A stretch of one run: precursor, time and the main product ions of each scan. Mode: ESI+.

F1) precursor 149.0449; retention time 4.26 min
#m/z | RelativeIntensity
58.9261 | 4
65.0394 | 30
73.0474 | 20
75.0269 | 10
91.0578 | 38
93.0369 | 17
111.0445 | 8
121.0288 | 100
121.0399 | 24

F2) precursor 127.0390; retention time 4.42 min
#m/z | RelativeIntensity
53.0391 | 7
55.0185 | 9
71.0496 | 14
81.0338 | 12
81.0705 | 7
86.0969 | 5
99.0442 | 7
109.0281 | 7
127.0391 | 100

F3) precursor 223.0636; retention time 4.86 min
#m/z | RelativeIntensity
73.0477 | 44
91.0575 | 65
123.0800 | 33
223.0632 | 100

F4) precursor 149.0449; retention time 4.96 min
#m/z | RelativeIntensity
73.0474 | 53
75.0267 | 29
86.0281 | 13
91.0579 | 100
93.0372 | 33
121.0286 | 52
149.0451 | 52

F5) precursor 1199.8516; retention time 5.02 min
#m/z | RelativeIntensity
217.9326 | 13
217.9577 | 34
303.3134 | 7
312.7717 | 5
376.2592 | 100
400.0237 | 5
449.3497 | 64
515.6539 | 4
1071.8628 | 6

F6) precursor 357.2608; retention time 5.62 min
#m/z | RelativeIntensity
236.9185 | 3
303.3157 | 4
357.2613 | 100

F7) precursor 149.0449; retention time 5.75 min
#m/z | RelativeIntensity
65.0396 | 15
73.0473 | 44
75.0268 | 25
86.0143 | 12
91.0578 | 100
93.0369 | 46
93.0703 | 22
120.9187 | 12
121.0284 | 92
121.0392 | 29
143.9181 | 12
149.0449 | 58

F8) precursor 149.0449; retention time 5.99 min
#m/z | RelativeIntensity
50.9196 | 12
65.0391 | 27
73.0473 | 37
75.0265 | 16
91.0580 | 81
93.0372 | 25
121.0291 | 100
121.0380 | 27
149.0446 | 50

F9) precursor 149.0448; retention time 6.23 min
#m/z | RelativeIntensity
73.0470 | 37
79.1084 | 37
91.0577 | 100
121.0284 | 68

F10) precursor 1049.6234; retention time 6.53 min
#m/z | RelativeIntensity
85.0291 | 9
224.1611 | 10
402.8482 | 4
424.1089 | 5
509.1460 | 6
525.1347 | 4
559.8791 | 4
567.1875 | 13
712.3181 | 4
807.2661 | 4
807.4015 | 52
1049.6244 | 100

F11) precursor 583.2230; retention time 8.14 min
#m/z | RelativeIntensity
66.0558 | 4
124.9377 | 6
160.8116 | 4
198.9743 | 100
303.3125 | 10
423.1885 | 100
515.2336 | 42

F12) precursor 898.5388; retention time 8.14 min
#m/z | RelativeIntensity
124.9378 | 32
167.9798 | 32
176.9923 | 17
185.9897 | 15
224.1289 | 16
228.0008 | 16
401.2065 | 49
423.1890 | 46
429.2387 | 18
451.2173 | 21
508.2402 | 16
736.4847 | 79
778.4959 | 100
862.5166 | 23

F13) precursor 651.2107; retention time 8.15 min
#m/z | RelativeIntensity
124.9371 | 5
198.9744 | 100
216.9847 | 5
224.1206 | 7
238.9672 | 4
423.1884 | 98
515.1546 | 4
515.2347 | 55

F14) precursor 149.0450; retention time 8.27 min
#m/z | RelativeIntensity
73.0475 | 32
75.0267 | 16
91.0580 | 100
93.0369 | 31
121.0285 | 39
121.0380 | 11
149.0450 | 36

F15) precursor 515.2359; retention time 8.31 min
#m/z | RelativeIntensity
124.9370 | 5
164.9300 | 5
198.9743 | 100
216.9849 | 6
218.8953 | 40
258.7124 | 5
303.3257 | 10
373.1784 | 6
418.9321 | 6
423.1883 | 76
473.9904 | 5
515.2351 | 24

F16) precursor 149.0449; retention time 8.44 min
#m/z | RelativeIntensity
72.9378 | 12
73.0472 | 43
75.0267 | 18
91.0580 | 100
93.0367 | 36
113.9638 | 15
121.0285 | 39
131.9739 | 12
138.9867 | 13
149.0444 | 53

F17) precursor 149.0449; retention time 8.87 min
#m/z | RelativeIntensity
73.0474 | 38
75.0268 | 26
91.0578 | 100
93.0368 | 33
107.9063 | 28
115.9702 | 28
116.9663 | 16
121.0288 | 39
138.9856 | 15
143.9270 | 24
149.0451 | 45

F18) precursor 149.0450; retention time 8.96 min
#m/z | RelativeIntensity
53.9804 | 10
65.0391 | 13
73.0473 | 51
75.0266 | 31
91.0579 | 100
93.0373 | 48
99.9943 | 10
107.9062 | 17
115.9703 | 22
116.9661 | 10
121.0285 | 26
138.9861 | 13
143.9270 | 17
149.0445 | 62

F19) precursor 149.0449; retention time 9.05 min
#m/z | RelativeIntensity
62.9294 | 11
69.8953 | 9
73.0475 | 41
75.0266 | 32
91.0578 | 100
93.0370 | 42
107.9061 | 25
115.9699 | 19
121.0283 | 34
125.9163 | 9
149.0445 | 50

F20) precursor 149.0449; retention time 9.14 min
#m/z | RelativeIntensity
54.0222 | 8
65.0392 | 9
73.0474 | 38
75.0268 | 19
91.0580 | 100
93.0373 | 41
115.9702 | 19
121.0288 | 28
121.0644 | 10
138.9858 | 13
143.9268 | 13
149.0446 | 46

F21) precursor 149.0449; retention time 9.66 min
#m/z | RelativeIntensity
73.0472 | 36
75.0266 | 29
91.0579 | 100
93.0372 | 49
115.9706 | 11
121.0283 | 24
125.8362 | 10
136.0009 | 9
149.0447 | 64

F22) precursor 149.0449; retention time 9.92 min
#m/z | RelativeIntensity
73.0473 | 44
75.0266 | 21
91.0579 | 100
93.0374 | 50
107.9058 | 9
115.9704 | 15
121.0285 | 38
149.0446 | 53

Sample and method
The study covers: Botrytis cinerea, Bacillus subtilis
Instrument: Q Exactive HF
Method: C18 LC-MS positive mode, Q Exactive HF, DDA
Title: Botrytis-Bacillus - Interaction
Keywords: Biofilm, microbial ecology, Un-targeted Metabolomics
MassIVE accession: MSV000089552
